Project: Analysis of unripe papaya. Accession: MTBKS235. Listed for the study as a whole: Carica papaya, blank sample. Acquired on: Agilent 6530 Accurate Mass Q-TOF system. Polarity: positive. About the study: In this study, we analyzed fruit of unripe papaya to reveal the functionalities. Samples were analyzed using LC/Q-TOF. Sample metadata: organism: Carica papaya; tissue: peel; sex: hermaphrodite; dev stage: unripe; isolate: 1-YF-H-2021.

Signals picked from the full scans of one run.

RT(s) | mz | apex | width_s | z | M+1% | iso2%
1877 | 295.228 | 1.5e3 | 3 | - | - | -
1878 | 163.131 | 1.6e3 | 30 | - | - | -
1878 | 408.307 | 1.3e3 | 6 | - | - | -
1878 | 158.965 | 1.2e3 | 6 | - | - | -
1879 | 185.097 | 1.6e3 | 4 | - | - | -
1879 | 228.196 | 1.6e3 | 10 | - | - | -
1881 | 322.296 | 2.0e3 | 3 | - | - | -
1881 | 408.306 | 1.4e3 | 4 | - | - | -
1881 | 182.966 | 1.3e3 | 4 | - | - | -
1882 | 366.320 | 2.9e3 | 26 | - | - | -
1882 | 804.488 | 1.2e3 | 7 | - | - | -
1883 | 694.137 | 1.7e3 | 6 | - | - | -
1883 | 644.495 | 1.4e3 | 6 | - | - | -
1884 | 349.294 | 1.8e3 | 13 | - | - | -
1884 | 102.090 | 1.2e3 | 5 | - | - | -
1885 | 163.130 | 1.7e3 | 6 | - | - | -
1885 | 285.333 | 2.8e3 | 9 | - | - | -
1886 | 454.373 | 1.5e3 | 6 | - | - | -
1886 | 322.293 | 2.5e3 | 22 | - | - | -
1887 | 616.462 | 1.8e3 | 53 | - | - | -
1887 | 924.015 | 2.1e3 | 21 | - | - | -
1888 | 185.094 | 1.9e3 | 4 | - | - | -
1888 | 644.491 | 1.6e3 | 17 | - | - | -
1889 | 185.099 | 1.4e3 | 1 | - | - | -
1889 | 600.467 | 1.6e3 | 6 | - | - | -
1889 | 247.228 | 1.5e3 | 16 | - | - | -
1889 | 760.460 | 1.5e3 | 6 | - | - | -
1890 | 408.309 | 1.3e3 | 2 | - | - | -
1890 | 349.296 | 1.5e3 | 7 | - | - | -
1890 | 182.965 | 1.4e3 | 8 | - | - | -
1890 | 185.096 | 1.7e3 | 8 | - | - | -
1892 | 410.346 | 1.9e3 | 15 | - | - | -
1893 | 228.198 | 1.6e3 | 3 | - | - | -
1893 | 158.966 | 1.4e3 | 14 | - | - | -
1893 | 102.090 | 1.3e3 | 10 | - | - | -
1894 | 295.226 | 1.8e3 | 6 | - | - | -
1894 | 694.142 | 1.5e3 | 13 | - | - | -
1894 | 228.195 | 2.4e3 | 32 | - | - | -
1894 | 716.435 | 1.2e3 | 2 | - | - | -
1894 | 163.130 | 1.6e3 | 13 | - | - | -
